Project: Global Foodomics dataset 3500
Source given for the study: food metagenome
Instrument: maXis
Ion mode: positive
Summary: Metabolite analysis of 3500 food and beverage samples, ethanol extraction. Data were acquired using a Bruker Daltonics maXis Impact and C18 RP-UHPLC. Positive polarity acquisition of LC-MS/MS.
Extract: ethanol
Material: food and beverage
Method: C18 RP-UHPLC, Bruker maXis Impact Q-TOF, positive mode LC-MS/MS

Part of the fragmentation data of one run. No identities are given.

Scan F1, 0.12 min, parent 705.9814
(602.0241,14), (622.0353,5), (644.0106,100), (645.0087,15), (646.0173,5), (665.9620,4), (685.9816,5), (705.9825,34)

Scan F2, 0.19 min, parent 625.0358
(477.9893,4), (540.0062,11), (558.0176,4), (622.0287,100), (623.0312,17)

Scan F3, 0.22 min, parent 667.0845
(191.0766,29), (271.0767,29), (285.0939,100), (286.0970,14), (301.0694,20), (305.1223,14), (327.0547,17), (327.0785,17), (353.0796,15), (395.0688,14), (425.1661,33), (533.1805,16), (547.1981,17), (622.0275,81)

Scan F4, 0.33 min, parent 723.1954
(365.1054,19), (366.1080,3), (381.0793,100), (382.0829,16), (383.0796,11)

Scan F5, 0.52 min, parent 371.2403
(118.0858,43), (167.1172,6), (194.1286,5), (195.1129,54), (196.1142,6), (254.1616,100), (255.1637,12)

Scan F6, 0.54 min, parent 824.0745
(201.0741,4), (203.0522,100), (204.0562,12), (205.0697,4), (365.1074,9), (366.1021,3), (644.0083,32)

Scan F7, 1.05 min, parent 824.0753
(135.0040,5), (174.0917,12), (186.0906,10), (201.0711,6), (203.0527,100), (203.1169,19), (204.0536,10), (205.0634,9), (365.1005,6), (622.0266,3), (644.0089,53), (645.0174,13)

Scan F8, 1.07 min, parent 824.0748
(135.0062,7), (174.0919,7), (186.0901,11), (203.0516,100), (203.1172,18), (204.0582,10), (205.0684,9), (365.1060,4), (644.0144,39), (645.0059,7)

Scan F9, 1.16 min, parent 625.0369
(477.9895,4), (540.0062,11), (558.0166,4), (622.0289,100), (623.0320,17)

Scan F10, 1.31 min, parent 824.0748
(135.0027,6), (188.0710,38), (203.0525,58), (204.0593,9), (205.0965,19), (622.0287,100), (623.0317,13), (644.0057,33), (644.9984,4)

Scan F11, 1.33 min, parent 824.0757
(135.0009,6), (188.0712,26), (189.0745,9), (201.0356,3), (203.0519,57), (204.0559,4), (205.0962,15), (622.0274,100), (623.0406,10), (644.0096,27), (645.0137,6)

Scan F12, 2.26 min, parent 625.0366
(477.9904,4), (540.0060,11), (558.0167,4), (622.0285,100), (623.0316,18)

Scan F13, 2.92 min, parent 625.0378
(477.9894,4), (540.0059,11), (558.0171,4), (622.0284,100), (623.0318,18)

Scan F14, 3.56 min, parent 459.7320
(110.0718,50), (111.0727,15), (199.1087,14), (210.1137,16), (263.1395,100), (264.1411,21), (265.1228,13), (305.1144,35), (306.1194,13), (322.1435,21), (329.1642,17), (335.1242,29), (352.1548,13), (417.2127,17)

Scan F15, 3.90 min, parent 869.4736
(157.0233,38), (226.1186,53), (355.1616,100), (356.1628,24), (454.2297,78), (525.2647,23), (567.3138,27), (596.3389,18), (624.3364,65), (625.3383,26), (699.3653,100), (700.3703,31), (737.4136,39), (869.4718,67)

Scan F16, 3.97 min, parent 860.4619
(355.1617,13), (546.2596,15), (576.2638,23), (675.3339,17), (776.4165,38), (777.4180,18), (806.4304,100), (807.4359,54), (808.4307,16), (824.4438,27), (825.4398,19), (842.4463,32), (843.4487,25), (860.4581,55)

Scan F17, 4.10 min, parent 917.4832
(226.1188,31), (279.1325,10), (355.1628,44), (356.1683,10), (454.2306,37), (455.2357,10), (585.3237,100), (586.3278,30), (633.2864,17), (732.3568,15), (863.4510,31), (864.4515,16), (899.4789,20), (917.4825,16)

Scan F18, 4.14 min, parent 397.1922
(72.0826,11), (86.0965,21), (143.1188,12), (199.0911,9), (204.0914,12), (213.0907,22), (268.1130,100), (282.1113,19), (291.1168,19), (296.0587,10), (337.1541,10), (340.6504,16), (341.1489,18), (397.1923,12)

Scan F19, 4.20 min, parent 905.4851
(135.0026,5), (244.0918,1), (305.1621,2), (358.1367,2), (471.2224,2), (585.3236,3), (662.4008,3), (758.4174,6), (759.4166,2), (889.4715,2), (905.4847,100)

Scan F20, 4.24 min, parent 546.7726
(70.0652,15), (84.0820,8), (129.1017,17), (146.0592,23), (159.0925,27), (183.1487,22), (188.0698,100), (189.0744,18), (205.0973,35), (206.0996,11), (211.1454,8), (230.1380,8), (318.1779,10), (529.2671,8)

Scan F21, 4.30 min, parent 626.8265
(136.0756,25), (185.1646,21), (213.1589,18), (217.1325,21), (221.1281,11), (227.1031,10), (245.1266,12), (261.1238,9), (270.1194,8), (326.1714,11), (337.2195,8), (623.0314,50), (624.0340,100), (625.0326,13)

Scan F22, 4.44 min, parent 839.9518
(136.0758,20), (147.0767,12), (185.1648,21), (213.1593,31), (217.1335,13), (227.1034,9), (244.1286,100), (245.1298,29), (261.1229,7), (376.2252,6), (652.3434,9), (652.8432,9), (733.8764,8), (839.9516,8)

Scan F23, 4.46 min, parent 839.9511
(136.0755,24), (147.0755,11), (185.1646,23), (213.1588,30), (217.1339,18), (244.1288,100), (245.1305,24), (263.1421,9), (376.2226,7), (652.3412,12), (733.8745,6), (734.3749,11), (816.4341,12), (839.9427,11)

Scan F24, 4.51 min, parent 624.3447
(183.1128,3), (201.1232,9), (229.1183,3), (477.9888,4), (540.0068,12), (558.0173,4), (622.0289,100)

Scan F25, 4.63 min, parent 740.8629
(115.0867,8), (185.0914,24), (217.1327,29), (218.1364,10), (226.1549,15), (233.0950,19), (245.1305,14), (261.0860,10), (263.1389,100), (264.1447,14), (326.1728,7), (389.2220,8), (700.8521,8), (715.3888,11)

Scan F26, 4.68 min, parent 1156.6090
(197.1282,5), (455.2672,9), (475.2234,11), (554.3353,11), (583.3251,11), (603.2810,7), (654.3988,6), (682.3922,59), (683.4000,21), (908.4934,5), (1007.5578,9), (1008.5696,6), (1057.5367,7), (1156.6057,100)

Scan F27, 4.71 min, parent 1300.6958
(230.1138,11), (300.1902,13), (337.2270,12), (365.2163,31), (577.3018,8), (594.3251,100), (595.3276,40), (609.3390,16), (707.3752,8), (838.4371,22), (839.4475,13), (1001.5161,7), (1071.5956,9), (1300.6935,82)

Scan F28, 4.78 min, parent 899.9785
(166.0529,28), (197.1277,26), (227.1030,42), (230.1130,28), (265.1205,33), (296.1974,46), (326.1715,27), (331.1623,27), (491.2170,100), (583.3242,56), (626.3506,23), (707.4100,39), (725.4218,68), (726.4201,29)

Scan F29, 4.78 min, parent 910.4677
(166.0534,21), (169.1330,34), (197.1275,42), (227.0998,27), (230.1131,100), (296.1983,60), (326.2069,33), (331.1611,72), (395.2653,31), (397.2441,32), (491.2177,46), (608.3376,20), (725.4184,43), (910.4699,49)

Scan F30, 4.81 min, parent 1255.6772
(342.1825,9), (455.2697,9), (475.2218,17), (583.3240,43), (584.3289,14), (603.2852,12), (781.4611,57), (782.4620,29), (783.4731,9), (1057.5377,92), (1058.5415,48), (1059.5432,20), (1106.6222,9), (1255.6752,100)

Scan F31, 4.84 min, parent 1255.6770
(455.2704,12), (475.2196,29), (583.3220,42), (584.3227,13), (603.2766,8), (653.4044,10), (682.4031,9), (781.4641,63), (782.4638,32), (1057.5398,100), (1058.5376,39), (1059.5408,17), (1106.6208,9), (1255.6753,84)

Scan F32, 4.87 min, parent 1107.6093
(135.0054,4), (213.1589,5), (217.1304,4), (229.1534,14), (326.2076,100), (327.2090,28), (328.2077,5), (453.2442,5), (944.5139,6), (1090.5109,3), (1104.6417,21), (1105.6554,11), (1107.6027,8)

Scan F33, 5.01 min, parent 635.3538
(119.0494,4), (136.0753,100), (137.0776,9), (147.0448,9), (169.1334,13), (181.0974,32), (197.1281,6), (202.0853,7), (231.1712,4), (258.1111,6), (264.1312,4), (275.1013,9), (292.1298,16), (421.1733,7)

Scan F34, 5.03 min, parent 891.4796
(197.1290,32), (199.1078,32), (227.1022,87), (230.1138,38), (296.1974,44), (326.1714,58), (331.1620,32), (475.2206,69), (583.3240,79), (584.3278,36), (626.3496,38), (707.4070,50), (725.4162,100), (726.4233,52)

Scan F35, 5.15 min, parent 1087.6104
(135.0025,7), (229.1553,15), (326.2086,100), (327.2124,41), (340.1628,13), (453.2505,7), (615.3300,5), (985.5498,7)

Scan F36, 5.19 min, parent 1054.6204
(136.0770,48), (199.1796,27), (211.1442,20), (227.1769,28), (292.1306,59), (390.2380,25), (421.1716,36), (441.3082,47), (518.2969,20), (534.2592,25), (647.3399,59), (648.3442,29), (956.5444,22), (1054.6199,100)

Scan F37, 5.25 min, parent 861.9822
(86.0952,3), (135.0024,3), (169.1359,5), (245.1308,2), (338.1368,2), (437.2056,3), (473.2766,5), (741.9443,4), (742.4385,4), (742.9446,3), (812.4496,7), (812.9568,5), (813.4483,2), (861.9808,100)

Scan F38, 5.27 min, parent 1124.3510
(199.1079,19), (200.1030,22), (227.1033,63), (249.1277,23), (296.1985,32), (326.1707,42), (455.2635,21), (475.2232,100), (476.2253,27), (583.3240,93), (638.3540,47), (908.4835,18), (1057.5410,34), (1058.5454,24)

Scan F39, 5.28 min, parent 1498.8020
(227.1030,39), (326.1732,35), (455.2665,10), (475.2231,100), (476.2241,25), (583.3303,48), (584.3271,18), (603.2769,13), (728.3887,9), (1032.6136,11), (1057.5339,59), (1058.5446,32), (1059.5463,19), (1202.6322,8)

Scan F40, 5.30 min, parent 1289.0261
(199.1083,16), (227.1018,46), (326.1714,43), (327.1740,13), (455.2684,11), (472.2924,11), (475.2218,100), (476.2296,23), (583.3241,65), (584.3265,24), (603.2819,12), (887.9642,14), (888.9731,12), (1057.5361,25)

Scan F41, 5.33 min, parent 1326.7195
(227.1023,47), (228.1050,10), (326.1711,43), (342.1829,11), (455.2627,19), (475.2224,100), (476.2266,22), (583.3227,57), (584.3323,20), (638.3469,13), (944.5012,11), (1032.6171,13), (1057.5426,36), (1058.5458,16)

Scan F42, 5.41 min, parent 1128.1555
(136.0749,18), (233.1653,25), (258.1107,22), (261.1596,100), (292.1303,22), (374.2445,68), (375.2478,14), (405.2129,16), (421.1719,20), (441.3075,38), (665.3615,18), (794.4091,38), (795.4145,16), (1128.1570,70)

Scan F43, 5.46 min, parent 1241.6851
(231.1705,49), (441.3059,100), (649.3276,44), (730.9526,52), (731.4547,46), (734.3734,44), (807.9109,53), (920.9926,47), (1094.6743,44), (1131.0764,53), (1131.5729,55), (1151.6981,79), (1152.6953,58), (1241.6787,56)

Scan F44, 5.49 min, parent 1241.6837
(211.1442,43), (231.1716,38), (441.3066,100), (649.3179,47), (649.8234,48), (730.9513,42), (731.4501,41), (734.3749,49), (807.9084,40), (1094.6688,39), (1131.0748,47), (1131.5760,54), (1151.6893,66), (1152.6970,55)

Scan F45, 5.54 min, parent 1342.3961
(227.1029,35), (300.1923,16), (326.1709,40), (340.1622,17), (455.2676,16), (475.2201,100), (476.2250,29), (583.3214,59), (584.3254,19), (638.3503,22), (1032.6124,27), (1033.6125,12), (1057.5392,45), (1058.5415,22)

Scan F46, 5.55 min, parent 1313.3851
(199.1072,17), (227.1039,33), (326.1707,33), (409.2490,13), (475.2222,100), (476.2268,22), (583.3282,40), (584.3282,18), (638.3475,17), (809.4247,13), (1032.6061,23), (1033.6101,20), (1057.5409,34), (1058.5380,18)

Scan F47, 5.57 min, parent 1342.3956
(199.1077,14), (227.1017,60), (326.1712,39), (340.1639,16), (455.2638,18), (475.2229,100), (476.2289,20), (583.3235,66), (584.3256,23), (638.3496,32), (1032.6068,22), (1057.5515,46), (1058.5417,20), (1071.5861,12)

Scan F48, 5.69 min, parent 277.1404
(146.9983,5), (169.0181,4), (201.0464,100), (202.0512,16), (219.0574,37), (277.1443,11)

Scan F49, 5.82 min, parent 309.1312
(84.0446,7), (84.0811,12), (110.0710,16), (126.1295,5), (201.0802,9), (219.0887,10), (237.1018,20), (309.1293,100)

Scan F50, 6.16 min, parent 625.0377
(477.9889,5), (540.0060,12), (558.0157,4), (622.0285,100), (623.0325,17)

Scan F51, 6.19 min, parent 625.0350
(477.9892,5), (540.0059,12), (558.0173,4), (622.0287,100), (623.0320,17)

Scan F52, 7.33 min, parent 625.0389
(477.9903,4), (540.0063,11), (558.0166,4), (622.0290,100), (623.0323,16)

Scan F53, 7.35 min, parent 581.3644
(135.0025,3), (184.0728,3), (581.3664,100)

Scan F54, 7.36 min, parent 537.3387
(262.9213,3), (537.3418,100)

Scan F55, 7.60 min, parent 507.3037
(199.0944,4), (504.3574,59), (505.3224,8), (505.3551,15), (507.3033,100)

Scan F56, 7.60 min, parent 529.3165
(88.0420,3), (98.9854,2), (121.0666,3), (135.0031,3), (155.0084,2), (173.0217,3), (283.2664,2), (287.1432,2), (301.1426,2), (341.3076,19), (342.3105,7), (354.2987,3), (486.7614,2), (529.3160,100)

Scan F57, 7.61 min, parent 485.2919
(121.0629,4), (209.0822,3), (485.2882,100)

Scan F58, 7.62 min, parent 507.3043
(451.2312,1), (463.2469,2), (495.2528,1), (504.2950,2), (504.3614,4), (504.7937,2), (505.3119,2), (507.3047,100)

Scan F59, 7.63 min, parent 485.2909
(89.0607,2), (121.0630,2), (133.0897,2), (144.0781,2), (271.1490,1), (315.1873,1), (482.2838,1), (482.7809,2), (483.2808,2), (485.2900,100)

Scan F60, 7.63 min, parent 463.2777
(121.0661,3), (246.1125,2), (277.0929,2), (287.1521,2), (337.2733,2), (419.2469,2), (460.2735,2), (460.3362,5), (460.7628,3), (461.2904,4), (461.3300,2), (463.2759,100)

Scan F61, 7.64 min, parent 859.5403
(135.0043,1), (859.5391,100)

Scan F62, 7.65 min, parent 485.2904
(89.0617,2), (121.0647,3), (177.1098,2), (310.3067,2), (341.3046,12), (342.3095,8), (419.2344,3), (482.2781,3), (482.7925,2), (485.2894,100)

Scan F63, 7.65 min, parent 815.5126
(146.9819,1), (184.0738,2), (815.5128,100)

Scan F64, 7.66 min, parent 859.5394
(859.5392,100)

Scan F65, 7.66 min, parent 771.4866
(184.0732,1), (771.4870,100)

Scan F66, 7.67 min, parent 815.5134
(184.0725,1), (815.5124,100)

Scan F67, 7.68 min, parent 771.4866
(184.0757,1), (771.4868,100)

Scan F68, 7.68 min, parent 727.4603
(727.4602,100)

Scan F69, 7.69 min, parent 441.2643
(135.0029,8), (337.1768,24), (438.2514,9), (438.7496,7), (439.2487,19), (441.2629,100)

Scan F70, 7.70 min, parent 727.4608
(727.4604,100)

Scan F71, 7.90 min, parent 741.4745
(184.0751,16), (737.5045,3), (738.5006,6), (741.4761,100)

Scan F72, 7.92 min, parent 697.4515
(184.0723,9), (694.4883,11), (695.4828,4), (697.4512,100)

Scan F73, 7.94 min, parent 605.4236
(128.9513,2), (605.4243,100)

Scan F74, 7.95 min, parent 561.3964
(561.3040,2), (561.3980,100)

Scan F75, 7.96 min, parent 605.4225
(135.0030,8), (184.0739,9), (281.1684,8), (296.9204,8), (605.4230,100)

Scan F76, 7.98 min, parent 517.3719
(184.0746,1), (517.3727,100)

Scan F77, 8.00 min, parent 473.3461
(135.0029,2), (473.3449,100)

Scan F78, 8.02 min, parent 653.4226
(184.0731,18), (185.0787,4), (226.1147,3), (653.4211,100)

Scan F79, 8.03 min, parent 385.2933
(135.0021,3), (324.3253,12), (385.2941,100)

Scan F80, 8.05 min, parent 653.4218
(86.0986,2), (184.0726,30), (200.9538,3), (467.3774,2), (553.2902,3), (650.4346,2), (653.4229,100)

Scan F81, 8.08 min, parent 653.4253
(86.0964,5), (184.0725,67), (185.0744,7), (254.1087,3), (650.4396,9), (651.4327,4), (653.4246,100)

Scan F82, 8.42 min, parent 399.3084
(115.9596,5), (135.0051,6), (311.2939,100), (312.2967,33), (313.3027,4), (399.3084,48)

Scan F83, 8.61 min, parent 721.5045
(184.0739,59), (200.9522,11), (339.2910,5), (719.4575,6), (721.5067,100)

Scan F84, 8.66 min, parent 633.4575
(184.0748,4), (311.2988,3), (495.4034,12), (496.4120,3), (633.4579,100)

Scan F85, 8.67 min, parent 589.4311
(123.1173,3), (489.3437,3), (589.4272,100)

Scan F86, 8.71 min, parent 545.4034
(135.0029,4), (418.1678,2), (545.4042,100)

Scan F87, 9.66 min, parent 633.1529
(158.9638,2), (197.0788,2), (223.0629,4), (225.0591,2), (285.0098,2), (287.0076,3), (301.0589,3), (355.0723,2), (356.0734,4), (357.0692,8), (372.0976,2), (631.4406,2), (631.6154,2), (633.1498,100)

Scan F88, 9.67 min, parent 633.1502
(95.0867,2), (184.0774,3), (223.0579,3), (225.0586,3), (283.2624,3), (285.0082,2), (299.0652,2), (355.0752,4), (356.0726,2), (357.0727,4), (360.0310,2), (631.4858,2), (633.1490,100)

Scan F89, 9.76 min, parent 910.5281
(123.0422,5), (283.0195,46), (284.0205,7), (305.9807,100), (306.9793,12), (307.9837,5), (649.5266,7), (907.3485,14), (908.3502,10), (908.5051,7), (910.5251,34)

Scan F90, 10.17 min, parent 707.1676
(223.0678,3), (225.0456,2), (281.0540,3), (283.0565,2), (284.8148,2), (299.0607,2), (300.0591,3), (301.0579,1), (355.0693,5), (356.0675,3), (357.0706,3), (360.0288,1), (705.4867,2), (707.1691,100)

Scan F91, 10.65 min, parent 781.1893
(184.0730,8), (223.0617,3), (285.0106,3), (301.0591,3), (342.0162,2), (355.0714,5), (356.0739,6), (357.0683,6), (358.0689,3), (359.0213,3), (361.0248,3), (371.1007,3), (373.0962,2), (781.1877,100)
